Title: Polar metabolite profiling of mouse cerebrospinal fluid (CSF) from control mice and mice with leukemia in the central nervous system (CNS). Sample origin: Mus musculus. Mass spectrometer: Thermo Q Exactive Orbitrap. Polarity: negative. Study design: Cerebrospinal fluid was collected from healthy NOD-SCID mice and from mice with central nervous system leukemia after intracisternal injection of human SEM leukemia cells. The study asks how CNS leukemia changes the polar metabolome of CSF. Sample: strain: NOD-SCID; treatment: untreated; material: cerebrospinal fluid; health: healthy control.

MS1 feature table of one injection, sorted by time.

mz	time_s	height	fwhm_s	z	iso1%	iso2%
105.024	492	9.2e5	24	-	-	-
334.026	492	8.8e5	11	-	-	-
168.013	492	8.3e5	60	-	-	-
213.041	492	6.9e5	27	-	-	-
187.042	492	6.0e5	10	-	-	-
162.968	492	5.7e5	6	-	-	-
74.025	492	5.2e5	17	-	-	-
274.057	492	4.5e5	6	-	-	-
446.991	493	3.6e6	13	-	-	-
163.018	493	3.5e6	10	-	-	-
82.030	493	2.2e6	41	-	-	-
290.057	493	2.1e6	13	-	-	-
372.079	493	1.5e6	11	-	-	-
163.034	493	1.3e6	6	-	-	-
83.762	493	1.1e6	14	-	-	-
542.046	493	1.1e6	14	1	40	-
127.021	493	9.2e5	10	-	-	-
354.068	493	7.6e5	15	-	-	-
231.032	493	7.4e5	17	-	-	-
122.025	493	5.8e5	24	-	-	-
199.991	493	5.4e5	13	-	-	-
403.089	493	5.2e5	5	-	-	-
370.064	493	5.2e5	21	-	-	-
363.057	495	1.2e6	22	1	26	-
103.000	495	7.0e5	6	-	-	-
114.020	495	6.4e5	6	-	-	-
353.054	496	3.4e6	15	1	14	-
131.018	496	2.0e6	8	-	-	-
131.035	496	1.9e6	33	-	-	-
338.051	496	1.6e6	14	1	15	-
162.970	496	1.1e6	8	-	-	-
352.057	496	9.8e5	13	-	-	-
192.040	496	9.5e5	36	-	-	-
197.003	496	8.7e5	24	-	-	-
292.057	496	8.5e5	12	-	-	-
334.883	496	8.1e5	12	-	-	-
335.010	496	6.4e5	8	-	-	-
132.996	496	6.1e5	8	-	-	-
335.212	496	5.9e5	3	-	-	-
352.094	496	5.8e5	12	-	-	-
191.056	496	5.6e5	13	-	-	-
154.051	496	5.6e5	14	-	-	-
320.063	496	5.4e5	10	-	-	-
100.988	496	4.9e5	16	-	-	-
261.073	496	4.8e5	10	-	-	-
328.014	496	4.6e5	16	-	-	-
266.999	496	4.5e5	17	-	-	-
394.081	498	3.4e6	9	1	16	-
353.090	498	2.4e6	10	-	-	-
457.084	498	1.3e6	14	-	-	-
247.094	498	7.8e5	8	-	-	-
86.025	498	4.3e6	24	-	-	-
163.018	498	3.7e6	16	-	-	-
204.051	498	3.6e6	32	-	-	-
393.082	498	1.2e6	13	-	-	-
179.056	498	1.2e6	43	-	-	-
172.062	498	8.3e5	6	-	-	-
98.025	498	7.7e5	29	-	-	-
216.052	498	6.4e5	6	-	-	-
204.088	498	5.0e5	11	-	-	-
335.202	498	4.4e5	10	-	-	-
352.042	498	4.4e5	3	-	-	-
181.072	500	4.4e6	14	-	-	-
173.082	500	2.5e6	11	-	-	-
269.962	500	8.9e5	8	-	-	-
271.960	500	7.9e5	11	-	-	-
386.095	500	7.7e5	7	-	-	-
447.993	500	6.5e5	13	-	-	-
304.068	500	5.0e5	13	-	-	-
287.052	500	4.7e5	10	-	-	-
137.105	500	4.6e5	11	-	-	-
334.068	500	4.6e5	3	-	-	-
366.087	501	1.8e6	15	-	-	-
103.006	501	1.7e6	13	-	-	-
249.062	501	1.2e6	24	-	-	-
139.051	501	6.2e5	11	-	-	-
160.992	501	6.1e5	10	-	-	-
325.095	501	5.4e5	11	-	-	-
140.919	501	4.5e5	6	-	-	-
154.034	501	4.4e5	13	-	-	-
292.076	502	5.6e5	17	-	-	-
155.018	503	2.1e6	35	-	-	-
123.056	503	1.8e6	75	-	-	-
213.982	503	1.2e6	62	-	-	-
350.054	503	6.3e5	9	-	-	-
224.763	503	6.2e5	4	-	-	-
132.030	503	5.6e5	8	-	-	-
309.053	504	4.6e6	19	1	12	-
282.976	504	9.2e5	7	-	-	-
217.048	504	7.4e5	8	-	-	-
274.057	504	4.6e5	11	-	-	-
345.075	506	3.4e6	6	1	28	-
373.070	506	3.3e6	8	-	-	-
109.041	506	3.2e6	11	-	-	-
80.917	506	3.0e6	14	-	-	-
219.051	506	3.0e6	16	-	-	-
78.919	506	2.6e6	16	-	-	-
157.062	506	2.4e6	6	-	-	-
121.041	506	1.4e6	25	-	-	-
323.043	506	1.4e6	19	-	-	-
